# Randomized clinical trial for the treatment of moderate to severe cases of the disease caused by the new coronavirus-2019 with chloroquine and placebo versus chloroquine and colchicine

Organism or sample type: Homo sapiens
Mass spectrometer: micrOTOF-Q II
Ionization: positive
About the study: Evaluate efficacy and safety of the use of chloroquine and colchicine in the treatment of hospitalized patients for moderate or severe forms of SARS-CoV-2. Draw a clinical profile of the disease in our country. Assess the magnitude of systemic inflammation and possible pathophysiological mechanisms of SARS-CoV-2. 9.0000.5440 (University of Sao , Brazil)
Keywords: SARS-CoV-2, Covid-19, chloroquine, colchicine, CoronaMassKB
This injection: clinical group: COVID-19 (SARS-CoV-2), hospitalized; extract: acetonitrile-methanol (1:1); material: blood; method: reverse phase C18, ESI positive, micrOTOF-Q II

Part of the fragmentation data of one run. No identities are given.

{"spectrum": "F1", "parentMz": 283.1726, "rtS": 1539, "ms2": [[91.0550,41],[117.0463,34],[118.0514,7],[123.1409,54],[133.0916,100],[236.9543,35],[255.0634,27]]}

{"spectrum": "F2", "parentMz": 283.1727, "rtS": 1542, "ms2": [[55.9480,17],[91.0465,22],[107.9554,37],[116.0426,36],[118.0593,60],[133.0837,100],[252.0981,32],[257.0701,10],[281.1159,26]]}

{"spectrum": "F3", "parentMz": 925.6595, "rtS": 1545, "ms2": [[87.0299,20],[99.0791,24],[115.0765,52],[117.0867,100],[323.2234,28],[341.1735,21],[417.2513,49],[448.3883,21],[455.2984,21],[475.3077,25],[513.3745,21],[527.3869,27],[533.3307,49],[534.3434,33],[592.3717,33],[647.4229,19],[649.4170,57],[696.3918,29],[823.5307,33],[836.5568,23],[849.7526,27],[882.5698,27]]}

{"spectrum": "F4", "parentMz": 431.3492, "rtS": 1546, "ms2": [[93.0629,18],[99.0399,6],[105.0813,23],[131.0777,19],[135.1089,28],[170.1065,20],[290.2201,27],[291.2215,13],[304.0761,12],[315.1577,14],[321.7667,11],[347.8671,7],[370.1710,8],[371.2006,17],[373.4376,11],[401.3288,9],[402.1573,13],[411.3475,18],[415.2733,29],[429.0706,8],[429.3803,90],[431.3458,100]]}

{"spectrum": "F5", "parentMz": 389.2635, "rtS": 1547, "ms2": [[61.9286,11],[71.9585,4],[92.0493,21],[106.0679,19],[111.0414,12],[121.0332,39],[133.0895,46],[283.1645,55],[306.1521,17],[308.8875,7],[309.9053,8],[335.0909,19],[342.2577,16],[370.7503,11],[370.8545,8],[371.2278,100],[371.4045,9],[372.2160,57]]}

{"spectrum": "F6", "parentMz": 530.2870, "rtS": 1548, "ms2": [[91.0466,5],[95.0829,4],[103.0349,8],[105.0669,10],[129.0610,3],[181.8937,2],[330.2845,5],[389.2678,100],[390.2649,29],[391.2718,5]]}

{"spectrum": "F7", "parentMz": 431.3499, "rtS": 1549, "ms2": [[104.0503,8],[105.0633,11],[107.0785,6],[113.0643,6],[119.0814,7],[123.1229,7],[135.1086,5],[137.0949,6],[270.2095,8],[275.2692,5],[321.2663,6],[361.2722,8],[362.2955,6],[395.2862,5],[396.2975,6],[411.3627,8],[413.3163,10],[415.2392,5],[428.3758,14],[429.0098,6],[429.3869,100],[431.3463,28]]}

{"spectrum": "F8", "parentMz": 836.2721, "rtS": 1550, "ms2": [[87.0317,71],[97.0586,47],[117.1118,56],[284.7372,69],[285.1867,49],[291.2224,53],[313.7156,68],[322.7370,100],[343.1847,62],[349.2390,69],[352.2723,60],[359.2039,66],[374.2425,60],[381.2762,58],[395.3512,57],[511.5076,56],[533.3164,64],[543.3353,47],[613.3897,62],[621.4603,56],[702.4841,49],[760.5611,97]]}

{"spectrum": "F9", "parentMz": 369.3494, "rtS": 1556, "ms2": [[91.0470,3],[93.0615,5],[95.0762,10],[96.0802,7],[103.0407,4],[105.0675,23],[107.0771,7],[110.0998,3],[119.0840,3],[121.0960,4],[125.1250,4],[131.0805,3],[147.1091,4],[247.2392,2],[261.2422,2],[274.2418,2],[285.2550,4],[287.2625,3],[288.2650,5],[314.2855,4],[367.3344,2],[369.3461,100]]}

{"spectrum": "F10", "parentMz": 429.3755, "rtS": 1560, "ms2": [[91.0522,2],[95.0810,6],[105.0657,7],[107.0833,7],[109.0983,5],[110.0992,1],[111.1100,2],[121.0838,1],[137.0878,4],[165.0930,2],[261.1819,2],[275.1933,3],[285.2101,1],[289.2043,2],[303.2346,2],[345.2788,1],[359.2983,2],[373.3091,4],[401.3352,4],[402.3349,1],[411.3591,4],[429.3792,100]]}

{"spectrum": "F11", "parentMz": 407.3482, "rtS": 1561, "ms2": [[109.0809,5],[110.0763,4],[119.0782,7],[121.0913,5],[123.0390,4],[125.0630,5],[141.0524,5],[265.2055,4],[295.2120,7],[303.3010,6],[307.2725,4],[329.3071,4],[347.3222,23],[361.3291,4],[365.3507,9],[366.3399,5],[371.3285,13],[372.3148,5],[389.3415,12],[389.4420,7],[391.3414,5],[407.3479,100]]}

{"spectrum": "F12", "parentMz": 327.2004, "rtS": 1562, "ms2": [[105.0243,5],[109.0406,26],[140.1418,11],[280.0856,24],[283.1724,100]]}

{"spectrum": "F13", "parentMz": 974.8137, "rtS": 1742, "ms2": [[158.9637,9],[294.9303,5],[362.9241,9],[363.9164,4],[430.9106,100],[431.1096,4],[431.9163,28],[432.9067,11],[566.9067,2],[702.8608,6]]}

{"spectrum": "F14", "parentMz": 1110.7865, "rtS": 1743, "ms2": [[158.9627,16],[294.9413,12],[362.9211,8],[430.9130,100],[431.9132,6],[471.9422,2],[566.8885,42],[567.8942,4],[634.8697,4],[702.8647,32],[703.8749,4],[838.8404,53],[839.1064,2],[839.8329,8],[974.8227,5]]}

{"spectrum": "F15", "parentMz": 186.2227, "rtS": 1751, "ms2": [[90.9168,3],[99.9644,25],[113.9205,3],[116.9656,19],[117.9724,51],[118.9627,100],[126.9651,29],[130.1495,53],[131.1636,25],[146.9552,21]]}

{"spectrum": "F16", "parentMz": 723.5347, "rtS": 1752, "ms2": [[120.9583,6],[280.2511,6],[426.8546,5],[429.2421,6],[430.9035,22],[448.8460,13],[505.8030,7],[526.4287,9],[540.4538,17],[544.8906,6],[566.9062,7],[584.8350,7],[586.8159,6],[590.9200,6],[658.8712,6],[664.1809,6],[664.4708,40],[665.4579,8],[686.3766,6],[690.4158,6],[704.8002,6],[723.5394,100]]}

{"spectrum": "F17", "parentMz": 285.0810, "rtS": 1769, "ms2": [[99.9914,35],[104.0746,57],[116.0453,31],[117.0495,47],[118.0577,33],[125.0095,43],[139.9818,25],[142.1843,28],[150.0077,36],[155.0689,38],[165.0671,29],[191.0137,36],[193.0974,25],[198.9887,24],[216.8612,40],[257.0890,100],[259.0829,57],[261.7953,9],[276.9712,37]]}

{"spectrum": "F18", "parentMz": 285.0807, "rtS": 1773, "ms2": [[91.0457,3],[95.0861,2],[98.9952,4],[117.0492,9],[119.0653,2],[125.0101,2],[126.9988,3],[257.0785,2],[257.9977,1],[258.1072,1],[285.0769,100]]}
